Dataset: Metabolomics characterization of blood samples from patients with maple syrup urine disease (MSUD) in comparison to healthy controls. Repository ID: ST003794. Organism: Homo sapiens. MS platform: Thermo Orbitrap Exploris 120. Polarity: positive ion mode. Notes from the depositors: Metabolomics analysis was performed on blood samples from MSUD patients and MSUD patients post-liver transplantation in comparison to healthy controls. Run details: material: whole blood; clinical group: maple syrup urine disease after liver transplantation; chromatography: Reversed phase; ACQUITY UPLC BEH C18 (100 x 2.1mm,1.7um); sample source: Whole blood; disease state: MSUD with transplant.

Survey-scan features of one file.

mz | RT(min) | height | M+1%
298.2740 | 1.78 | 1.5e5 | -
348.2744 | 1.78 | 1.5e5 | -
369.2634 | 1.78 | 1.4e5 | -
371.2063 | 1.78 | 1.2e5 | -
428.2277 | 1.78 | 1.2e5 | -
337.2373 | 1.78 | 1.1e5 | -
451.2303 | 1.78 | 1.1e5 | -
415.2087 | 1.78 | 1.0e5 | -
422.3116 | 1.78 | 3.3e5 | -
350.2541 | 1.78 | 3.3e5 | -
402.2486 | 1.78 | 2.6e5 | -
365.1937 | 1.78 | 1.9e5 | -
281.1749 | 1.78 | 1.9e5 | -
258.1700 | 1.78 | 1.9e5 | -
351.2159 | 1.78 | 1.5e5 | -
363.1772 | 1.78 | 1.5e5 | -
435.2346 | 1.78 | 1.3e5 | -
370.2951 | 1.78 | 1.3e5 | -
494.8116 | 1.78 | 1.2e5 | -
221.1536 | 1.78 | 1.1e5 | -
493.2410 | 1.78 | 1.0e5 | -
467.2259 | 1.78 | 9.5e4 | -
270.3156 | 1.79 | 2.8e5 | -
383.2053 | 1.79 | 2.1e5 | -
400.2330 | 1.79 | 1.8e5 | -
421.2192 | 1.79 | 1.6e5 | -
444.2591 | 1.79 | 1.5e5 | -
215.1642 | 1.79 | 1.3e5 | -
90.0084 | 1.79 | 1.0e5 | -
477.2450 | 1.79 | 1.0e5 | -
257.0573 | 1.79 | 2.6e5 | -
299.1853 | 1.79 | 2.4e5 | -
227.2006 | 1.79 | 2.3e5 | -
418.2799 | 1.79 | 1.8e5 | -
323.1851 | 1.79 | 1.7e5 | -
430.2434 | 1.79 | 1.6e5 | -
369.2269 | 1.79 | 1.5e5 | -
779.5197 | 1.79 | 1.4e5 | -
383.2427 | 1.79 | 1.3e5 | -
375.1550 | 1.79 | 1.0e5 | -
267.1592 | 1.80 | 3.4e5 | -
99.0138 | 1.80 | 3.1e5 | -
386.2538 | 1.80 | 2.7e5 | -
282.2791 | 1.80 | 2.2e5 | -
390.2486 | 1.80 | 2.0e5 | -
321.1674 | 1.80 | 1.4e5 | -
279.0393 | 1.80 | 1.3e5 | -
507.2572 | 1.80 | 9.8e4 | -
422.3265 | 1.80 | 7.6e5 | 27
214.1801 | 1.80 | 4.6e5 | -
302.1152 | 1.80 | 2.5e5 | -
197.1536 | 1.80 | 1.9e5 | -
300.2169 | 1.80 | 1.8e5 | -
189.0870 | 1.80 | 1.5e5 | -
486.2700 | 1.80 | 1.1e5 | -
326.1962 | 1.80 | 1.1e5 | -
223.0965 | 1.81 | 5.0e5 | -
181.0859 | 1.81 | 3.9e5 | -
227.1642 | 1.81 | 3.1e5 | -
274.0839 | 1.81 | 2.0e5 | -
345.1445 | 1.81 | 1.6e5 | -
243.1591 | 1.81 | 1.6e5 | -
379.2094 | 1.81 | 1.5e5 | -
245.2111 | 1.81 | 1.4e5 | -
364.2330 | 1.81 | 1.4e5 | -
377.1926 | 1.81 | 1.3e5 | -
258.2792 | 1.81 | 1.1e5 | -
472.2393 | 1.81 | 1.1e5 | -
449.2502 | 1.81 | 1.0e5 | -
251.1390 | 1.81 | 1.0e5 | -
132.1020 | 1.81 | 1.1e6 | -
398.3264 | 1.81 | 8.7e5 | 26
343.2955 | 1.81 | 6.1e5 | -
374.2536 | 1.81 | 2.5e5 | -
416.2643 | 1.81 | 2.0e5 | -
419.2032 | 1.81 | 1.2e5 | -
381.2268 | 1.81 | 1.2e5 | -
365.2318 | 1.81 | 1.2e5 | -
535.2867 | 1.81 | 9.9e4 | -
166.0863 | 1.82 | 1.4e6 | 9
295.2268 | 1.82 | 1.0e6 | 20
111.5221 | 1.82 | 6.2e5 | -
448.3422 | 1.82 | 6.1e5 | 32
344.2431 | 1.82 | 3.3e5 | -
302.3053 | 1.82 | 2.1e5 | -
536.3347 | 1.82 | 1.9e5 | -
414.2486 | 1.82 | 1.8e5 | -
391.2086 | 1.82 | 1.8e5 | -
342.2275 | 1.82 | 1.8e5 | -
430.2800 | 1.82 | 1.7e5 | -
432.2956 | 1.82 | 1.4e5 | -
446.2748 | 1.82 | 1.4e5 | -
179.1430 | 1.82 | 1.3e5 | -
257.1748 | 1.82 | 1.2e5 | -
456.2592 | 1.82 | 1.2e5 | -
388.2694 | 1.82 | 2.7e5 | -
298.3468 | 1.82 | 2.0e5 | -
258.2064 | 1.82 | 1.6e5 | -
398.2538 | 1.82 | 1.5e5 | -
460.2894 | 1.82 | 1.4e5 | -
714.7279 | 1.82 | 1.4e5 | -
497.3435 | 1.82 | 1.3e5 | -
389.1928 | 1.82 | 1.2e5 | -
474.2698 | 1.82 | 1.2e5 | -
426.2483 | 1.82 | 9.7e4 | -
405.2847 | 1.83 | 7.1e5 | 26
300.2897 | 1.83 | 4.7e5 | 23
443.2404 | 1.83 | 4.2e5 | -
156.9907 | 1.83 | 3.7e5 | -
299.1101 | 1.83 | 2.0e5 | -
478.3109 | 1.83 | 1.8e5 | -
246.1522 | 1.83 | 1.7e5 | -
311.2217 | 1.83 | 1.6e5 | -
330.3368 | 1.83 | 1.5e5 | -
386.3266 | 1.83 | 1.5e5 | -
534.2826 | 1.83 | 1.5e5 | -
442.2799 | 1.83 | 1.4e5 | -
583.2552 | 1.83 | 1.2e5 | -
312.2169 | 1.83 | 1.2e5 | -
633.2559 | 1.83 | 9.9e4 | -
450.3578 | 1.83 | 6.7e5 | -
322.1860 | 1.83 | 3.2e5 | -
277.1282 | 1.83 | 2.3e5 | -
195.1379 | 1.83 | 2.2e5 | -
325.2010 | 1.83 | 2.1e5 | -
91.5047 | 1.83 | 2.0e5 | -
211.1692 | 1.83 | 1.8e5 | -
158.9861 | 1.83 | 1.7e5 | -
90.0079 | 1.83 | 1.6e5 | -
346.2588 | 1.83 | 1.3e5 | -
108.5178 | 1.83 | 1.2e5 | -
315.0841 | 1.83 | 1.1e5 | -
433.2187 | 1.83 | 1.1e5 | -
486.3062 | 1.83 | 1.1e5 | -
332.3312 | 1.84 | 3.9e5 | -
250.1777 | 1.84 | 3.9e5 | -
269.1285 | 1.84 | 3.6e5 | -
463.2324 | 1.84 | 1.8e5 | -
350.2173 | 1.84 | 1.8e5 | -
352.2250 | 1.84 | 1.6e5 | -
458.2749 | 1.84 | 1.4e5 | -
277.2162 | 1.84 | 1.3e5 | -
484.2563 | 1.84 | 1.3e5 | -
392.2643 | 1.84 | 1.2e5 | -
313.2010 | 1.84 | 1.1e5 | -
335.1832 | 1.84 | 1.1e5 | -
337.2004 | 1.84 | 1.1e5 | -
185.1172 | 1.84 | 1.1e5 | -
235.1693 | 1.84 | 1.1e5 | -
380.2279 | 1.84 | 9.9e4 | -
577.2999 | 1.84 | 9.7e4 | -
99.0138 | 1.84 | 5.8e5 | -
253.1799 | 1.84 | 1.8e5 | -
384.2381 | 1.84 | 1.5e5 | -
271.1904 | 1.84 | 1.4e5 | -
577.3202 | 1.84 | 1.3e5 | -
349.1988 | 1.84 | 1.2e5 | -
444.2442 | 1.84 | 1.1e5 | -
155.9930 | 1.84 | 1.1e5 | -
462.3064 | 1.84 | 1.0e5 | -
118.0864 | 1.84 | 5.4e5 | -
112.5198 | 1.84 | 2.4e5 | -
560.2989 | 1.84 | 1.5e5 | -
266.1517 | 1.84 | 1.4e5 | -
193.1586 | 1.84 | 1.2e5 | -
465.2457 | 1.84 | 1.2e5 | -
194.0811 | 1.85 | 3.8e5 | -
229.1992 | 1.85 | 3.8e5 | -
402.3485 | 1.85 | 3.3e5 | -
273.2536 | 1.85 | 2.4e5 | -
408.2592 | 1.85 | 1.8e5 | -
309.2061 | 1.85 | 1.5e5 | -
281.2951 | 1.85 | 1.3e5 | -
474.3578 | 1.85 | 1.2e5 | -
175.1481 | 1.85 | 1.1e5 | -
488.3218 | 1.85 | 1.1e5 | -
87.0041 | 1.85 | 9.6e4 | -
304.2998 | 1.85 | 5.5e5 | 23
90.5070 | 1.85 | 4.6e5 | -
167.9985 | 1.85 | 3.0e5 | -
372.2380 | 1.85 | 2.4e5 | -
326.3781 | 1.85 | 2.3e5 | -
451.3611 | 1.85 | 1.8e5 | -
402.2849 | 1.85 | 1.8e5 | -
184.4853 | 1.85 | 1.2e5 | -
482.3605 | 1.85 | 1.2e5 | -
470.2750 | 1.85 | 1.1e5 | -
279.0933 | 1.86 | 7.2e5 | 26
550.2335 | 1.86 | 3.1e5 | -
404.2643 | 1.86 | 2.2e5 | -
444.2957 | 1.86 | 1.8e5 | -
561.3061 | 1.86 | 1.6e5 | -
183.9882 | 1.86 | 1.5e5 | -
464.7431 | 1.86 | 1.3e5 | -
333.3346 | 1.86 | 1.2e5 | -
456.2957 | 1.86 | 1.2e5 | -
569.3050 | 1.86 | 1.1e5 | -
358.3679 | 1.86 | 3.7e5 | 26
116.5244 | 1.86 | 1.8e5 | -
223.1693 | 1.86 | 1.5e5 | -
155.9928 | 1.86 | 1.4e5 | -
447.2343 | 1.86 | 1.3e5 | -
213.1488 | 1.86 | 1.2e5 | -
203.2005 | 1.86 | 1.2e5 | -
472.3270 | 1.86 | 1.1e5 | -
401.1569 | 1.86 | 1.1e5 | -
472.2906 | 1.86 | 1.1e5 | -
463.2660 | 1.86 | 1.0e5 | -
98.0137 | 1.87 | 2.4e5 | -
358.2587 | 1.87 | 2.1e5 | -
126.9721 | 1.87 | 1.9e5 | -
178.9907 | 1.87 | 1.6e5 | -
478.2571 | 1.87 | 1.5e5 | -
120.0257 | 1.87 | 1.3e5 | -
297.2061 | 1.87 | 1.2e5 | -
365.2318 | 1.87 | 1.1e5 | -
309.3264 | 1.87 | 1.1e5 | -
452.3735 | 1.87 | 6.6e5 | 27
99.0139 | 1.87 | 5.8e5 | -
131.9744 | 1.87 | 3.9e5 | -
496.3398 | 1.87 | 3.6e5 | -
284.3312 | 1.87 | 3.5e5 | -
372.2744 | 1.87 | 2.8e5 | -
556.8166 | 1.87 | 1.8e5 | -
472.2392 | 1.87 | 1.8e5 | 51
527.2947 | 1.87 | 1.5e5 | -
412.2695 | 1.87 | 1.5e5 | -
225.1849 | 1.87 | 1.4e5 | -
458.3113 | 1.87 | 1.4e5 | -
100.0114 | 1.87 | 1.2e5 | -
421.1988 | 1.87 | 1.1e5 | -
339.2165 | 1.87 | 1.1e5 | -
419.2397 | 1.87 | 1.1e5 | -
323.2216 | 1.87 | 1.0e5 | -
368.2431 | 1.87 | 9.5e4 | -
313.2373 | 1.88 | 7.1e5 | -
414.3579 | 1.88 | 3.8e5 | 27
213.6004 | 1.88 | 3.3e5 | 27
430.3798 | 1.88 | 3.1e5 | -
455.3926 | 1.88 | 2.2e5 | -
430.3892 | 1.88 | 2.0e5 | -
68.9935 | 1.88 | 1.8e5 | -
283.1905 | 1.88 | 1.7e5 | -
385.1677 | 1.88 | 1.6e5 | -
450.3214 | 1.88 | 1.1e5 | -
241.1799 | 1.88 | 1.0e5 | -
265.1800 | 1.88 | 1.0e5 | -
502.3377 | 1.88 | 9.7e4 | -
378.2405 | 1.88 | 6.1e5 | 24
369.2037 | 1.88 | 4.7e5 | -
376.3056 | 1.88 | 2.1e5 | -
293.2111 | 1.88 | 1.2e5 | -
539.2941 | 1.88 | 1.1e5 | -
474.3061 | 1.88 | 1.1e5 | -
272.2221 | 1.88 | 1.0e5 | -
192.1383 | 1.88 | 1.9e5 | -
479.2474 | 1.88 | 1.5e5 | -
547.2903 | 1.88 | 1.4e5 | -
416.3006 | 1.88 | 1.3e5 | -
360.2744 | 1.88 | 1.1e5 | -
440.3738 | 1.88 | 1.1e5 | -
407.2405 | 1.89 | 1.7e5 | -
461.2506 | 1.89 | 1.3e5 | -
255.2319 | 1.89 | 1.2e5 | -
281.2111 | 1.89 | 1.1e5 | -
375.2136 | 1.89 | 1.1e5 | -
454.3892 | 1.89 | 6.4e5 | -
367.2477 | 1.89 | 1.3e5 | -
470.3113 | 1.89 | 1.2e5 | -
779.4271 | 1.89 | 9.6e4 | -
130.5218 | 1.90 | 4.9e5 | -
119.0138 | 1.90 | 4.2e5 | -
556.3149 | 1.90 | 3.2e5 | -
77.9988 | 1.90 | 2.5e5 | -
414.2849 | 1.90 | 1.8e5 | -
430.3163 | 1.90 | 1.6e5 | -
90.0085 | 1.90 | 2.4e5 | -
328.2482 | 1.90 | 1.8e5 | -
297.1333 | 1.90 | 1.6e5 | -
356.2432 | 1.90 | 1.6e5 | -
431.2065 | 1.90 | 1.4e5 | -
267.1956 | 1.90 | 1.4e5 | -
221.1173 | 1.90 | 1.2e5 | -
349.2371 | 1.90 | 1.1e5 | -
426.2852 | 1.90 | 1.1e5 | -
370.2071 | 1.90 | 1.1e5 | -
396.2744 | 1.90 | 1.0e5 | -
568.3148 | 1.91 | 3.0e5 | -
371.3268 | 1.91 | 2.0e5 | -
370.2588 | 1.91 | 2.0e5 | -
327.0082 | 1.91 | 1.9e5 | -
464.2417 | 1.91 | 1.9e5 | -
330.2639 | 1.91 | 1.8e5 | -
456.4049 | 1.91 | 1.8e5 | -
285.2060 | 1.91 | 1.4e5 | -
480.2803 | 1.91 | 1.1e5 | -
469.1623 | 1.91 | 9.8e4 | -
423.2145 | 1.91 | 9.7e4 | -
329.0052 | 1.91 | 2.2e5 | -
540.3194 | 1.91 | 2.0e5 | -
553.3098 | 1.91 | 1.3e5 | -
560.8193 | 1.91 | 1.1e5 | -
539.3120 | 1.91 | 1.0e5 | -
431.2395 | 1.91 | 9.8e4 | -
311.1853 | 1.92 | 3.3e5 | -
89.0084 | 1.92 | 1.2e5 | -
576.3124 | 1.92 | 1.2e5 | -
562.3332 | 1.93 | 9.1e5 | 24
569.3226 | 1.93 | 2.8e5 | 66
88.5092 | 1.93 | 2.7e5 | -
568.8166 | 1.93 | 2.1e5 | -
255.1955 | 1.93 | 1.8e5 | -
456.1687 | 1.93 | 1.7e5 | -
483.2490 | 1.93 | 1.3e5 | -
767.4348 | 1.93 | 1.2e5 | -
583.8398 | 1.93 | 1.1e5 | -
249.2060 | 1.93 | 9.9e4 | -
525.3747 | 1.93 | 4.3e5 | -
118.5279 | 1.93 | 4.1e5 | -
560.3175 | 1.93 | 1.8e5 | -
135.0806 | 1.93 | 1.6e5 | -
282.5995 | 1.93 | 1.6e5 | -
342.2639 | 1.93 | 1.0e5 | -
409.1751 | 1.93 | 9.1e5 | 22
404.2197 | 1.93 | 8.0e5 | 29
425.1491 | 1.93 | 6.8e5 | 26
235.1330 | 1.93 | 4.8e5 | 18
262.0863 | 1.93 | 3.3e5 | -
455.1741 | 1.93 | 2.9e5 | -
445.2464 | 1.93 | 2.9e5 | -
867.3721 | 1.93 | 2.8e5 | 62
300.2533 | 1.93 | 1.6e5 | -
446.3112 | 1.93 | 1.6e5 | -
581.3225 | 1.93 | 1.5e5 | -
559.3100 | 1.93 | 1.4e5 | -
823.3803 | 1.93 | 1.3e5 | -
540.8217 | 1.93 | 1.3e5 | -
487.2804 | 1.93 | 1.1e5 | -
839.3541 | 1.93 | 1.0e5 | -
541.3280 | 1.94 | 4.1e5 | 61
255.5823 | 1.94 | 4.0e5 | 36
488.3008 | 1.94 | 3.2e5 | -
574.8671 | 1.94 | 2.4e5 | 74
846.4420 | 1.94 | 1.5e5 | 77
552.3020 | 1.94 | 1.5e5 | -
119.0858 | 1.94 | 1.2e5 | -
562.8348 | 1.94 | 6.4e5 | -
295.1904 | 1.94 | 4.2e5 | 25
582.3306 | 1.94 | 3.0e5 | 57
201.1849 | 1.94 | 2.0e5 | -
515.1364 | 1.94 | 1.7e5 | -
439.1999 | 1.94 | 1.4e5 | -
570.3296 | 1.94 | 1.4e5 | -
237.1849 | 1.94 | 1.0e5 | -
573.3254 | 1.94 | 9.7e4 | -
561.3252 | 1.95 | 3.5e5 | 65
515.2752 | 1.95 | 1.1e5 | -
179.1066 | 1.95 | 7.1e5 | -
398.2900 | 1.95 | 1.6e5 | -
249.1486 | 1.95 | 1.2e5 | -
174.9534 | 1.95 | 1.0e5 | -
489.2809 | 1.95 | 9.7e4 | -
276.0956 | 1.96 | 1.7e5 | -
295.1176 | 1.96 | 1.3e5 | -
235.0690 | 1.96 | 2.7e5 | -
851.3981 | 1.96 | 1.4e5 | -
500.2773 | 1.97 | 5.4e5 | 38
281.1383 | 1.97 | 3.9e5 | 22
368.4251 | 1.97 | 2.7e5 | 33
463.2786 | 1.97 | 1.3e5 | -
554.3347 | 1.97 | 1.2e5 | -
489.3044 | 1.97 | 1.1e5 | -
397.2007 | 1.97 | 1.5e5 | -
460.2481 | 1.97 | 1.3e5 | -
575.2768 | 1.97 | 1.3e5 | -
329.1497 | 1.97 | 9.5e4 | -
455.1656 | 1.97 | 5.0e5 | -
386.2901 | 1.97 | 1.9e5 | -
335.2195 | 1.97 | 1.8e5 | -
378.2123 | 1.97 | 1.7e5 | -
256.2271 | 1.97 | 1.3e5 | -
354.2639 | 1.97 | 1.1e5 | -
413.2875 | 1.98 | 4.5e5 | -
109.5219 | 1.98 | 4.1e5 | -
191.1430 | 1.98 | 2.6e5 | -
458.2539 | 1.98 | 2.6e5 | -
542.3233 | 1.98 | 2.3e5 | -
391.3054 | 1.98 | 1.7e5 | -
808.5691 | 1.98 | 1.6e5 | -
400.3057 | 1.98 | 1.4e5 | -
391.2449 | 1.98 | 1.1e5 | -
343.1103 | 1.98 | 1.0e5 | -
414.3213 | 1.98 | 2.1e5 | -
406.2435 | 1.98 | 1.9e5 | -
429.2609 | 1.98 | 1.6e5 | -
538.4831 | 1.98 | 1.6e5 | -
183.0804 | 1.98 | 1.4e5 | -
374.2901 | 1.98 | 1.4e5 | -
456.3321 | 1.98 | 1.1e5 | -
486.3429 | 1.98 | 1.1e5 | -
